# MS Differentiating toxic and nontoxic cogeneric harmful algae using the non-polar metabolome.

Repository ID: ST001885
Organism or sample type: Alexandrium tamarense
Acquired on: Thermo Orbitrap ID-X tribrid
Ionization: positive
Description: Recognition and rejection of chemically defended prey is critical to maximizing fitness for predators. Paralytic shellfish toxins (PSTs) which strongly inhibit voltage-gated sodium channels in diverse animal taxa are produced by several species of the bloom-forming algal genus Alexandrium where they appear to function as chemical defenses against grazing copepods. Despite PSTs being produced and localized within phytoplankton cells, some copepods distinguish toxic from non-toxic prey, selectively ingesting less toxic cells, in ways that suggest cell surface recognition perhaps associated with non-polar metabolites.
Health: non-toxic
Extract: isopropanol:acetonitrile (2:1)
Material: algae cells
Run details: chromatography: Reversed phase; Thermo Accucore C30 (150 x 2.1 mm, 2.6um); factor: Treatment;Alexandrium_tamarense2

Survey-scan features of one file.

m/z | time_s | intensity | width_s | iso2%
982.880 | 572 | 4.0e6 | 4 | 22
1359.266 | 572 | 1.8e6 | 3 | 58
1421.282 | 572 | 9.6e5 | 3 | 59
770.681 | 573 | 3.1e6 | 3 | 22
371.316 | 573 | 1.8e6 | 38 | -
369.352 | 573 | 1.7e6 | 4 | -
1307.235 | 573 | 1.5e6 | 3 | 36
668.634 | 573 | 1.2e6 | 3 | 13
1129.010 | 573 | 1.2e6 | 4 | 41
1179.025 | 573 | 9.9e5 | 4 | 35
1002.943 | 573 | 5.8e5 | 4 | -
836.728 | 573 | 4.7e6 | 4 | 22
1293.219 | 573 | 3.3e6 | 3 | 50
279.159 | 573 | 1.4e6 | 148 | -
1333.250 | 573 | 1.1e6 | 3 | 46
1944.822 | 573 | 8.3e5 | 3 | 44
1917.804 | 573 | 5.7e5 | 2 | 107
1100.979 | 574 | 2.9e6 | 3 | -
1267.203 | 574 | 1.6e6 | 3 | 45
1891.788 | 574 | 5.8e5 | 2 | 83
1028.958 | 575 | 2.6e6 | 3 | 29
1078.974 | 575 | 2.3e6 | 3 | 33
1042.974 | 575 | 2.0e6 | 3 | 29
1092.989 | 575 | 1.8e6 | 3 | 26
984.896 | 575 | 1.2e6 | 4 | 20
963.835 | 575 | 1.3e6 | 4 | -
1013.851 | 575 | 1.1e6 | 4 | 36
1060.927 | 576 | 5.8e5 | 4 | 31
892.869 | 576 | 1.9e6 | 3 | 18
908.901 | 576 | 9.9e5 | 3 | 21
922.916 | 576 | 7.1e5 | 3 | 24
1105.010 | 578 | 2.1e6 | 5 | 30
1076.979 | 578 | 1.8e6 | 3 | -
1131.026 | 578 | 1.7e6 | 3 | 41
886.838 | 578 | 1.2e6 | 3 | 22
1050.964 | 578 | 7.8e5 | 3 | 26
1084.984 | 578 | 7.0e5 | 4 | 39
1062.958 | 579 | 7.3e5 | 4 | 26
1102.995 | 579 | 8.2e5 | 4 | -
1004.958 | 580 | 2.9e6 | 4 | 27
